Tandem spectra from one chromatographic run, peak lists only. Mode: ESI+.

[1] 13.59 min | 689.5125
689.517 = 100
686.427 = 17
687.437 = 12
490.064 = 11
425.126 = 10
279.125 = 9
534.490 = 9
297.147 = 9
168.179 = 9
558.400 = 9
109.095 = 8
463.564 = 8
549.501 = 8
685.438 = 8
424.413 = 7
671.359 = 7
349.282 = 7
443.090 = 7
499.793 = 7
230.169 = 7
587.015 = 7
652.545 = 7

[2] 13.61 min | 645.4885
645.491 = 100
247.170 = 3
642.515 = 3
455.375 = 3
148.126 = 3
584.355 = 3
173.115 = 3
375.247 = 3
614.284 = 3
180.003 = 3
365.861 = 3
236.961 = 3
511.297 = 3
553.451 = 3
567.369 = 3
608.372 = 3
643.430 = 3
588.268 = 2
372.146 = 2
327.172 = 2
643.821 = 2
582.171 = 2

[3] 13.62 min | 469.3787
469.383 = 100
467.251 = 15
189.011 = 15
357.165 = 14
175.007 = 14
289.122 = 13
398.237 = 13
149.020 = 13
273.113 = 13
327.100 = 13
467.316 = 13
466.429 = 13
288.172 = 12
287.167 = 12
324.249 = 12
103.054 = 12
159.025 = 12
364.987 = 12
186.887 = 11
222.036 = 11
291.008 = 11
135.073 = 11

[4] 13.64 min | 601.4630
601.465 = 100
164.980 = 3
142.062 = 3
599.409 = 3
599.446 = 2
594.227 = 2
327.221 = 2
125.099 = 2
557.494 = 2
222.116 = 2
214.987 = 2
463.282 = 2
474.689 = 2
133.971 = 2
180.979 = 2
522.400 = 2
451.874 = 2
453.465 = 2
437.182 = 2
531.530 = 2
196.968 = 2
229.991 = 2

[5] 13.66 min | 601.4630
601.463 = 100
229.005 = 8
198.991 = 8
194.991 = 7
554.351 = 6
211.985 = 5
339.211 = 5
371.238 = 5
179.002 = 5
226.950 = 4
252.015 = 4
301.142 = 4
372.829 = 4
126.089 = 4
142.949 = 4
434.362 = 4
233.036 = 4
285.084 = 4
190.069 = 4
457.312 = 4
536.385 = 4
181.977 = 4

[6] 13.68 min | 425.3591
425.359 = 100
149.131 = 27
189.011 = 25
145.020 = 23
116.973 = 23
96.087 = 17
132.103 = 16
170.002 = 16
209.172 = 16
327.295 = 16
191.003 = 14
310.181 = 14
423.222 = 14
423.345 = 14
203.026 = 14
158.984 = 14
184.891 = 14
156.036 = 13
131.090 = 13
111.049 = 13
163.994 = 13
393.223 = 13

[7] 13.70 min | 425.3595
425.358 = 100
174.992 = 20
191.001 = 10
199.001 = 10
116.968 = 10
187.004 = 10
189.002 = 9
193.013 = 9
162.991 = 9
176.984 = 9
181.052 = 9
98.971 = 8
186.982 = 8
170.994 = 8
126.967 = 8
99.077 = 8
178.006 = 8
197.065 = 8
116.989 = 7
405.219 = 7
151.002 = 7
257.082 = 7

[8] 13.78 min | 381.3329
381.331 = 100
361.144 = 11
175.006 = 10
343.221 = 10
177.100 = 10
287.105 = 10
186.993 = 9
198.116 = 9
327.151 = 8
95.082 = 8
171.061 = 8
362.179 = 8
270.283 = 8
277.288 = 7
291.317 = 7
319.239 = 7
344.230 = 7
270.047 = 7
243.083 = 7
379.273 = 7
187.056 = 7
343.275 = 7

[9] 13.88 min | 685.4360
685.435 = 100
412.314 = 10
173.149 = 9
177.108 = 8
497.284 = 8
683.406 = 8
671.442 = 8
285.020 = 8
257.969 = 7
374.185 = 7
675.771 = 7
313.199 = 7
496.364 = 7
155.042 = 7
283.255 = 7
596.866 = 7
245.229 = 7
623.234 = 7
211.903 = 6
501.599 = 6
288.126 = 6
241.070 = 6

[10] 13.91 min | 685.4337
685.436 = 100
683.436 = 11
683.557 = 9
275.182 = 8
571.772 = 8
449.056 = 7
540.283 = 7
661.089 = 7
554.326 = 7
526.273 = 7
625.330 = 7
532.337 = 7
606.476 = 7
680.118 = 7
475.456 = 6
665.464 = 6
293.206 = 6
534.996 = 6
553.329 = 6
385.290 = 6
631.269 = 6
342.035 = 6

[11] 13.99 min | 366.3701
284.296 = 100
366.375 = 53
285.295 = 36
327.231 = 34
183.190 = 18
312.332 = 16
289.123 = 16
122.114 = 15
240.243 = 12
166.991 = 12
349.336 = 12
287.233 = 12
279.125 = 11
184.193 = 10
165.979 = 10
309.222 = 10
156.173 = 10
309.198 = 10
124.112 = 10
199.969 = 9
221.163 = 9
237.028 = 9

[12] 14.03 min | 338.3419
338.345 = 100
163.148 = 15
142.124 = 14
139.113 = 11
149.131 = 10
224.222 = 10
183.112 = 9
167.143 = 9
169.096 = 9
156.143 = 9
116.105 = 8
295.269 = 8
100.113 = 8
135.120 = 8
237.203 = 8
107.087 = 8
213.205 = 8
97.066 = 7
112.128 = 7
191.106 = 7
336.333 = 7
91.055 = 7

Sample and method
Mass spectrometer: maXis
Sample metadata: a blank or control run
Method: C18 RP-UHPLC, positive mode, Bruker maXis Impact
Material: stool
Title: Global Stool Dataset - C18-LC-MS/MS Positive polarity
